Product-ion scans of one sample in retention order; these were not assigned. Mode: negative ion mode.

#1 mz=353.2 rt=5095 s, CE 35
183.0 (52)
259.2 (122)
291.3 (78)
307.2 (56)
309.3 (61)
335.2 (1000)
337.2 (294)

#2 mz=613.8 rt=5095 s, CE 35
325.2 (254)
358.6 (380)
444.3 (210)
451.4 (301)
462.9 (203)
470.3 (241)
472.2 (253)
484.3 (203)
523.4 (290)
551.9 (231)
567.2 (527)
569.4 (449)
594.7 (385)
595.4 (1000)

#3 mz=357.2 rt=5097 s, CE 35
285.2 (53)
313.3 (50)
323.2 (163)
339.3 (1000)
341.3 (134)

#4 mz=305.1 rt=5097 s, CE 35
100.8 (176)
113.0 (181)
123.0 (176)
124.9 (173)
127.0 (199)
143.0 (630)
161.1 (447)
175.0 (171)
215.1 (238)
263.2 (134)
269.1 (182)
275.2 (232)
286.3 (508)
287.2 (1000)

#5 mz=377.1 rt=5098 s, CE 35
143.0 (174)
161.0 (1000)
178.4 (249)
179.1 (854)
221.1 (348)
262.8 (485)
280.7 (166)
285.2 (266)
317.1 (149)
326.1 (177)
340.5 (274)
341.2 (690)
347.2 (184)
359.2 (852)

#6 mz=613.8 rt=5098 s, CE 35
303.0 (435)
357.1 (299)
373.1 (304)
451.4 (425)
457.0 (346)
521.5 (305)
532.3 (420)
533.4 (531)
539.6 (392)
567.1 (654)
576.9 (380)
583.9 (389)
595.4 (1000)
596.1 (657)

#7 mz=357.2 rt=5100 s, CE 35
313.2 (49)
323.3 (140)
339.3 (1000)
341.2 (95)

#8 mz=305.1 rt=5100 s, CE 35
96.8 (140)
112.9 (136)
119.0 (122)
125.0 (281)
126.9 (203)
143.0 (1000)
161.2 (198)
178.9 (139)
215.0 (518)
261.1 (148)
275.2 (263)
277.0 (243)
286.4 (354)
287.2 (619)

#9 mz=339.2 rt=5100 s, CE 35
183.0 (300)
295.2 (108)
321.3 (1000)
323.3 (233)

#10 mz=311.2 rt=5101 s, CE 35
183.0 (1000)
184.0 (160)
196.9 (64)
239.2 (47)
249.3 (160)
265.0 (43)
267.3 (193)
293.3 (482)
311.3 (165)

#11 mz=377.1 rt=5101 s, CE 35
160.8 (579)
179.0 (1000)
215.0 (123)
250.9 (182)
263.0 (264)
281.1 (136)
285.2 (149)
319.3 (115)
323.3 (122)
331.2 (326)
332.1 (151)
341.0 (771)
358.4 (271)
359.3 (800)

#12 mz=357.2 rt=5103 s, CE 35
285.4 (70)
299.3 (56)
313.3 (43)
323.3 (141)
338.7 (65)
339.4 (1000)
341.4 (193)

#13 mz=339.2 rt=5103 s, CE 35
182.9 (260)
184.1 (44)
295.2 (117)
321.2 (1000)
323.3 (206)

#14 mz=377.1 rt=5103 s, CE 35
161.0 (907)
179.0 (714)
221.2 (204)
229.0 (202)
263.2 (116)
296.3 (103)
305.2 (187)
323.4 (104)
332.2 (288)
333.4 (157)
341.1 (1000)
345.4 (255)
358.4 (221)
359.2 (652)

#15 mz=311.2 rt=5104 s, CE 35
182.9 (1000)
184.1 (192)
196.9 (69)
198.1 (72)
239.2 (55)
247.2 (68)
249.2 (354)
267.1 (176)
275.2 (42)
293.3 (600)
311.3 (170)

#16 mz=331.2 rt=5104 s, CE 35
235.1 (57)
251.3 (102)
253.3 (66)
268.2 (41)
285.2 (112)
287.2 (88)
289.2 (54)
295.3 (108)
313.3 (1000)
315.3 (50)

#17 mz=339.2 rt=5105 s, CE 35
183.0 (191)
295.2 (55)
321.3 (1000)
323.3 (114)

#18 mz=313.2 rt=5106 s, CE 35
143.1 (42)
183.4 (128)
185.0 (119)
197.3 (141)
199.0 (153)
213.4 (61)
251.3 (292)
253.3 (203)
267.3 (218)
269.3 (383)
285.3 (49)
295.2 (1000)

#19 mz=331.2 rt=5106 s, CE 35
169.1 (43)
189.1 (41)
237.2 (44)
251.3 (135)
253.3 (54)
285.2 (54)
287.3 (81)
313.3 (1000)

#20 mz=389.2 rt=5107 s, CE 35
159.2 (88)
177.1 (130)
199.1 (52)
229.4 (66)
303.4 (63)
315.3 (85)
321.2 (55)
325.2 (50)
343.0 (50)
345.0 (100)
355.2 (58)
370.2 (51)
371.3 (1000)
372.2 (71)

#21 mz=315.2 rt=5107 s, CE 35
187.0 (50)
221.3 (42)
239.0 (64)
253.4 (472)
267.4 (217)
269.2 (914)
270.2 (64)
271.2 (131)
287.1 (135)
297.3 (1000)
299.6 (89)
300.2 (78)

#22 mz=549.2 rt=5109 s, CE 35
331.9 (46)
466.0 (55)
503.3 (1000)
505.1 (55)
531.3 (74)

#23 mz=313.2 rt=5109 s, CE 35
183.2 (98)
185.0 (58)
197.3 (107)
199.1 (102)
251.3 (250)
253.3 (148)
267.5 (106)
269.2 (336)
295.3 (1000)
297.5 (81)

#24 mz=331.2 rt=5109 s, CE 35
251.2 (137)
253.1 (60)
283.2 (71)
287.2 (66)
295.2 (74)
313.3 (1000)

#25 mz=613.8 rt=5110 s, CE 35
270.9 (124)
297.1 (136)
433.2 (143)
451.3 (1000)
478.4 (203)
481.4 (223)
500.0 (159)
523.2 (363)
555.3 (304)
566.8 (235)
569.3 (270)
581.5 (446)
595.4 (650)
596.4 (572)

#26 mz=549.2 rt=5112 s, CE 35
255.3 (42)
383.4 (55)
403.4 (149)
437.2 (126)
447.1 (76)
464.9 (62)
476.2 (64)
479.9 (102)
502.6 (172)
503.3 (1000)
512.4 (76)
531.1 (181)
549.5 (63)

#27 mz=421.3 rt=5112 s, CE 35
269.5 (114)
277.3 (120)
321.5 (81)
325.3 (262)
339.2 (515)
341.3 (88)
357.3 (722)
359.2 (146)
363.4 (81)
375.2 (151)
377.4 (224)
385.4 (90)
386.5 (68)
403.3 (1000)

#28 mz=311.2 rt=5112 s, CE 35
183.0 (696)
184.0 (138)
197.2 (66)
249.3 (1000)
267.3 (82)
293.2 (673)
311.3 (73)

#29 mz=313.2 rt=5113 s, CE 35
185.0 (126)
197.1 (177)
199.2 (98)
213.1 (47)
250.3 (48)
251.3 (277)
253.3 (259)
267.2 (54)
269.3 (232)
294.3 (60)
295.3 (1000)
297.3 (65)

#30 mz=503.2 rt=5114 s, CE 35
161.0 (735)
178.9 (243)
221.1 (488)
280.7 (221)
288.9 (123)
292.8 (250)
299.2 (156)
323.2 (1000)
341.1 (268)
413.1 (408)
456.8 (341)
459.0 (324)
460.1 (187)
485.2 (535)

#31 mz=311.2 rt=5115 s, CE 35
183.0 (348)
249.2 (1000)
267.3 (52)
293.2 (527)
311.3 (40)

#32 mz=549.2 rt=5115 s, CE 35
217.1 (44)
437.9 (49)
486.2 (116)
493.5 (83)
503.3 (1000)
512.9 (54)
530.9 (81)
531.5 (97)

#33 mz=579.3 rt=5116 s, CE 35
335.3 (71)
473.4 (65)
517.4 (1000)
535.5 (446)
561.2 (66)
562.5 (76)

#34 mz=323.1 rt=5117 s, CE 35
100.9 (261)
112.9 (268)
125.0 (93)
131.0 (89)
143.0 (235)
161.0 (1000)
179.0 (150)
203.0 (88)
215.1 (48)
221.1 (148)
233.1 (631)
275.2 (51)
304.6 (54)
305.3 (515)

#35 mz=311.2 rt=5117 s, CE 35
183.0 (174)
249.3 (1000)
267.2 (48)
293.2 (412)

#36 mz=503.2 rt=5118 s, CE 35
143.0 (135)
161.0 (507)
179.1 (249)
221.1 (510)
262.9 (289)
280.9 (135)
323.1 (1000)
341.2 (482)
447.1 (128)
457.1 (346)
460.1 (198)
475.6 (117)
484.9 (448)
485.5 (241)

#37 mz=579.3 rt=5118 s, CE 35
335.5 (64)
429.4 (52)
491.3 (68)
507.5 (97)
516.9 (135)
517.5 (1000)
535.3 (624)
560.8 (64)

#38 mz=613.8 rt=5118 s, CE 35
341.4 (243)
451.3 (264)
452.4 (355)
492.1 (318)
497.4 (358)
517.8 (317)
522.8 (544)
555.1 (258)
555.7 (271)
567.3 (946)
569.7 (1000)
584.2 (710)
590.6 (296)
595.6 (866)

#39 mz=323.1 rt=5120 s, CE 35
101.0 (242)
113.0 (357)
119.0 (79)
124.9 (79)
128.9 (57)
142.9 (299)
160.9 (1000)
179.0 (161)
203.1 (88)
220.9 (152)
233.1 (655)
235.1 (96)
279.0 (56)
305.1 (502)

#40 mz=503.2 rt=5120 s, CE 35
161.1 (396)
179.0 (412)
221.2 (363)
262.9 (308)
323.2 (1000)
341.2 (375)
413.3 (133)
425.5 (223)
442.3 (153)
443.3 (240)
447.4 (136)
457.3 (276)
458.1 (208)
484.7 (182)

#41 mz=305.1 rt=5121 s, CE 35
101.0 (394)
124.9 (583)
127.0 (777)
143.0 (904)
161.1 (565)
179.0 (347)
197.1 (253)
215.1 (286)
245.1 (250)
259.1 (378)
263.3 (291)
275.2 (562)
286.3 (352)
287.2 (1000)

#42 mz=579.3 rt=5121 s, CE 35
335.5 (91)
473.3 (57)
491.3 (74)
507.4 (94)
517.4 (1000)
535.4 (499)

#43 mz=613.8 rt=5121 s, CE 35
180.7 (234)
198.9 (202)
281.0 (234)
313.5 (185)
352.9 (222)
451.6 (206)
494.6 (180)
507.7 (288)
541.4 (176)
552.6 (281)
568.1 (1000)
569.3 (582)
570.3 (639)
595.5 (700)

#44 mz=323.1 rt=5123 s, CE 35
100.9 (224)
113.0 (290)
119.0 (50)
143.0 (222)
161.0 (1000)
179.1 (133)
203.1 (152)
221.1 (138)
233.0 (762)
235.1 (66)
251.2 (42)
275.0 (52)
293.2 (67)
305.1 (527)

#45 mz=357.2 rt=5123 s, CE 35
285.2 (53)
323.4 (116)
339.3 (1000)
341.2 (130)

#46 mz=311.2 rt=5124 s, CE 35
183.1 (53)
249.2 (1000)
250.2 (886)
293.3 (354)
294.3 (341)

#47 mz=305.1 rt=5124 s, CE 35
101.0 (178)
118.9 (115)
124.8 (209)
127.1 (426)
143.1 (1000)
161.0 (303)
169.1 (156)
178.9 (213)
185.0 (130)
215.0 (380)
261.1 (327)
268.0 (112)
268.9 (144)
287.2 (721)

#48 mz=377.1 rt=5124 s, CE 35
161.0 (981)
179.1 (1000)
202.2 (160)
257.3 (161)
263.2 (333)
285.4 (453)
305.2 (151)
317.2 (157)
332.4 (162)
333.3 (231)
340.7 (341)
341.4 (413)
358.4 (234)
359.3 (509)

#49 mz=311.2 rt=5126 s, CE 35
249.2 (1000)
250.3 (912)
293.2 (308)
294.3 (395)

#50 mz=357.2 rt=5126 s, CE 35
271.3 (45)
323.3 (132)
339.3 (1000)
341.3 (135)

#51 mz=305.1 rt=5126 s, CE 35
96.9 (181)
125.1 (514)
127.0 (262)
141.0 (243)
142.9 (649)
161.1 (333)
179.0 (219)
185.0 (222)
197.0 (187)
215.1 (854)
261.4 (339)
285.7 (275)
286.3 (499)
287.3 (1000)

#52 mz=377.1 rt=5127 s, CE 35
161.1 (1000)
178.9 (750)
221.1 (266)
250.8 (251)
262.9 (185)
281.0 (203)
285.3 (417)
322.9 (168)
333.3 (384)
340.4 (308)
341.2 (914)
349.2 (262)
358.6 (567)
359.5 (502)

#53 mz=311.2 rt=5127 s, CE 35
183.0 (48)
249.2 (1000)
293.3 (384)

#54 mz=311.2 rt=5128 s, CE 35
249.2 (906)
250.2 (1000)
293.2 (322)
294.3 (393)

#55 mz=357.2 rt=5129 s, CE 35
323.3 (147)
339.3 (1000)
341.4 (147)

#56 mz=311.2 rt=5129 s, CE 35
249.2 (1000)
293.3 (339)

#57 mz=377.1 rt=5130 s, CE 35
143.0 (144)
161.0 (899)
179.0 (836)
215.0 (149)
262.9 (158)
285.2 (294)
311.5 (142)
326.1 (166)
333.3 (202)
341.1 (1000)
343.3 (141)
349.2 (129)
358.7 (900)
359.4 (438)

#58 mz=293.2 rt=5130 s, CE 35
249.2 (1000)
275.1 (70)

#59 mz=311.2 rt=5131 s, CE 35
249.2 (1000)
293.3 (324)

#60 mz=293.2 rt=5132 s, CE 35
249.3 (1000)
275.0 (69)

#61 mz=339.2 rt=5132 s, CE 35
183.0 (320)
183.9 (100)
295.3 (81)
321.4 (1000)
323.3 (260)

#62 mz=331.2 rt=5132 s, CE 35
251.3 (49)
253.2 (70)
287.2 (92)
295.5 (43)
301.1 (61)
304.2 (65)
313.2 (1000)

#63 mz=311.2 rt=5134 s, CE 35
183.2 (110)
185.0 (53)
197.2 (208)
199.1 (127)
249.2 (372)
250.3 (1000)
251.3 (823)
253.2 (111)
267.2 (202)
269.2 (413)
285.4 (90)
294.4 (517)
295.4 (960)
297.1 (71)

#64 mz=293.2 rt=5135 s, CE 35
249.2 (1000)
275.1 (69)

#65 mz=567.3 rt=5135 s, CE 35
505.5 (1000)
523.4 (333)

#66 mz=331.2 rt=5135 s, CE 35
241.1 (44)
251.4 (69)
269.2 (51)
285.0 (108)
287.3 (121)
295.2 (81)
313.3 (1000)
316.2 (76)

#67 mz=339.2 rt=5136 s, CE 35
183.0 (484)
184.0 (57)
197.0 (66)
225.2 (41)
293.1 (42)
295.0 (83)
321.3 (1000)
323.3 (259)

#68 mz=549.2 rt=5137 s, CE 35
322.3 (44)
446.9 (57)
489.8 (55)
503.2 (1000)
531.3 (60)

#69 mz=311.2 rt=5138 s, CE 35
183.0 (109)
185.1 (125)
197.2 (272)
199.1 (72)
249.4 (193)
250.3 (654)
251.2 (875)
253.4 (210)
267.2 (122)
268.1 (56)
269.2 (304)
294.3 (530)
295.4 (1000)
297.2 (132)

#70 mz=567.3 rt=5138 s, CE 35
323.4 (54)
461.5 (93)
479.5 (52)
495.4 (127)
505.3 (1000)
523.4 (424)
549.3 (70)

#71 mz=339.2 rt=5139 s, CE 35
183.1 (272)
321.3 (1000)
323.1 (168)

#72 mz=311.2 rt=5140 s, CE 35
183.0 (79)
249.2 (1000)
293.3 (338)

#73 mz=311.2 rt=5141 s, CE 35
183.1 (188)
185.0 (144)
197.3 (299)
199.3 (203)
213.1 (85)
249.3 (245)
250.3 (999)
251.4 (714)
253.3 (376)
267.3 (216)
269.2 (473)
277.4 (102)
294.8 (738)
295.4 (1000)

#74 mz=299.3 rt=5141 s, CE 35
168.0 (108)
199.2 (171)
219.1 (103)
237.3 (313)
239.1 (177)
251.2 (148)
253.2 (1000)
254.8 (232)
255.4 (492)
271.2 (124)
280.7 (128)
281.4 (955)
283.0 (242)
284.0 (115)

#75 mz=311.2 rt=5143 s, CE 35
183.0 (121)
249.3 (1000)
293.3 (330)

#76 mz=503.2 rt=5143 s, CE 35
160.9 (324)
178.9 (316)
221.0 (237)
263.0 (187)
323.2 (1000)
339.2 (174)
341.1 (485)
358.7 (128)
457.2 (436)
458.3 (194)
459.3 (608)
467.2 (148)
484.9 (124)
485.6 (147)

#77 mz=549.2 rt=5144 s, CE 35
413.0 (48)
463.2 (67)
490.1 (94)
503.3 (1000)
505.0 (105)
513.3 (58)
531.0 (219)

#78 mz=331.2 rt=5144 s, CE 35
251.2 (90)
287.5 (81)
295.2 (63)
311.1 (43)
313.3 (1000)
315.1 (46)

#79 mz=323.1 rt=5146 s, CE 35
100.9 (160)
113.0 (274)
119.0 (72)
124.9 (72)
130.8 (66)
143.0 (289)
161.0 (1000)
178.9 (126)
203.1 (166)
221.1 (192)
233.0 (834)
235.2 (101)
275.1 (55)
305.1 (604)

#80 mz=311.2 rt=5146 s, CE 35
183.0 (207)
249.3 (1000)
293.2 (367)
311.2 (45)

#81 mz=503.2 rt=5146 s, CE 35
161.1 (246)
178.9 (266)
221.1 (573)
251.2 (149)
262.7 (294)
281.2 (215)
323.2 (1000)
341.1 (168)
409.2 (275)
434.6 (163)
454.7 (291)
457.1 (134)
485.1 (203)
488.1 (116)

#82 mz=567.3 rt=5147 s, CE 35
323.2 (89)
452.8 (56)
461.3 (50)
479.4 (78)
495.4 (50)
505.4 (1000)
521.2 (77)
523.4 (518)

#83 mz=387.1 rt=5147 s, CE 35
143.0 (59)
145.2 (86)
174.7 (61)
219.3 (57)
293.4 (56)
307.5 (153)
325.2 (93)
337.2 (94)
341.2 (1000)
343.2 (147)
351.4 (70)
368.5 (536)
369.3 (623)
371.5 (184)

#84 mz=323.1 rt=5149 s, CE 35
101.0 (316)
113.0 (333)
124.9 (110)
131.0 (69)
143.0 (191)
161.0 (1000)
179.0 (160)
197.0 (68)
203.0 (150)
221.0 (190)
233.0 (920)
235.3 (77)
275.2 (128)
305.2 (479)

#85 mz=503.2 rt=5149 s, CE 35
160.9 (450)
178.9 (338)
221.0 (337)
262.9 (126)
323.1 (1000)
341.1 (297)
343.2 (198)
413.1 (178)
424.9 (160)
443.3 (111)
457.1 (729)
458.1 (232)
484.7 (361)
485.4 (438)

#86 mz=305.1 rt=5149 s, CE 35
113.0 (333)
125.0 (124)
127.0 (242)
143.1 (947)
161.0 (288)
179.1 (160)
187.0 (102)
214.9 (199)
233.0 (291)
247.1 (97)
261.3 (229)
277.1 (409)
285.5 (109)
286.9 (1000)

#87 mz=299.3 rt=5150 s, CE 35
186.0 (55)
211.1 (43)
227.0 (54)
235.2 (56)
237.3 (189)
239.0 (329)
253.2 (380)
254.2 (105)
255.2 (501)
263.0 (102)
271.0 (47)
281.3 (1000)
283.0 (148)
284.1 (91)

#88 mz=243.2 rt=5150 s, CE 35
143.0 (62)
149.2 (53)
183.2 (43)
197.1 (312)
199.2 (131)
200.1 (160)
201.1 (40)
207.1 (54)
213.0 (169)
223.2 (197)
225.1 (1000)
226.0 (147)
227.1 (148)

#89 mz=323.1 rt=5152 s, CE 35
100.9 (193)
113.0 (254)
119.0 (61)
125.0 (120)
143.0 (199)
160.9 (800)
179.0 (59)
203.1 (112)
221.1 (150)
233.1 (1000)
235.0 (51)
275.0 (101)
287.2 (56)
305.1 (456)

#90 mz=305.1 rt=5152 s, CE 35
96.9 (129)
100.9 (268)
111.0 (183)
112.9 (194)
125.1 (168)
126.9 (253)
143.1 (590)
161.1 (417)
215.0 (315)
243.0 (141)
261.3 (129)
277.2 (303)
286.4 (185)
287.2 (1000)

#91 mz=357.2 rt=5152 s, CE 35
323.3 (75)
339.3 (1000)
341.2 (96)

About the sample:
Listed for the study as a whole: food metagenome, blank sample
Instrument: LTQ-FT (Thermo Fisher Scientific)
Sample: food: Honey; organism: food metagenome
Study: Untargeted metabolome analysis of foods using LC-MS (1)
